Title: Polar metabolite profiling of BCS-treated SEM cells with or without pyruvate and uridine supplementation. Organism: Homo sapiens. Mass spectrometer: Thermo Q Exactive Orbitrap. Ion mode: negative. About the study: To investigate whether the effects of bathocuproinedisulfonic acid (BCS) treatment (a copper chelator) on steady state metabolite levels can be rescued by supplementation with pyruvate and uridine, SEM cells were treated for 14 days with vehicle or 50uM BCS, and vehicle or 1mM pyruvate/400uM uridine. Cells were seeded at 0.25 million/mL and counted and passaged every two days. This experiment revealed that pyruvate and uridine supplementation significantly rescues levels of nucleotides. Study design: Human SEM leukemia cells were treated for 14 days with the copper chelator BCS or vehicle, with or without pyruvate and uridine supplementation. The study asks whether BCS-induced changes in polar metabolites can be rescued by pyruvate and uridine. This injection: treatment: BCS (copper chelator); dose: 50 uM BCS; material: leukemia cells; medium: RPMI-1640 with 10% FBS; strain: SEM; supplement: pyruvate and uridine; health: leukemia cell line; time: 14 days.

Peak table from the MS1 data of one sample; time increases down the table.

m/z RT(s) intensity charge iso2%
585.023 496 6.6e4 - -
458.068 496 6.2e4 - -
686.971 496 5.9e4 - -
459.052 496 5.6e4 - -
509.017 496 5.4e4 - -
325.095 497 9.5e4 - -
309.046 497 1.1e6 1 -
249.025 497 9.3e5 1 -
353.054 497 9.1e5 1 -
281.051 497 6.2e5 - -
334.059 497 5.4e5 - -
124.988 497 3.9e5 - -
317.032 497 3.3e5 - -
323.043 497 2.9e5 - -
245.007 497 2.4e5 - -
241.012 497 2.3e5 - -
319.994 497 1.5e5 - -
229.959 497 1.2e5 - -
246.020 497 1.2e5 - -
183.007 497 1.1e5 - -
351.073 497 1.1e5 - -
217.048 497 1.0e5 - -
319.048 497 9.7e4 - -
311.062 497 9.6e4 - -
316.036 497 9.1e4 - -
305.051 497 9.1e4 - -
638.998 497 8.6e4 - -
247.004 497 8.2e4 - -
243.009 497 7.5e4 - -
98.025 497 7.3e4 - -
395.064 497 6.4e4 - -
511.009 497 5.7e4 - -
551.982 497 5.4e4 - -
288.041 498 1.6e5 - -
343.052 498 1.4e5 - -
305.032 498 9.0e4 - -
88.040 499 1.0e6 - -
289.037 499 6.4e5 1 -
144.966 499 5.7e5 - -
209.989 499 4.0e5 - -
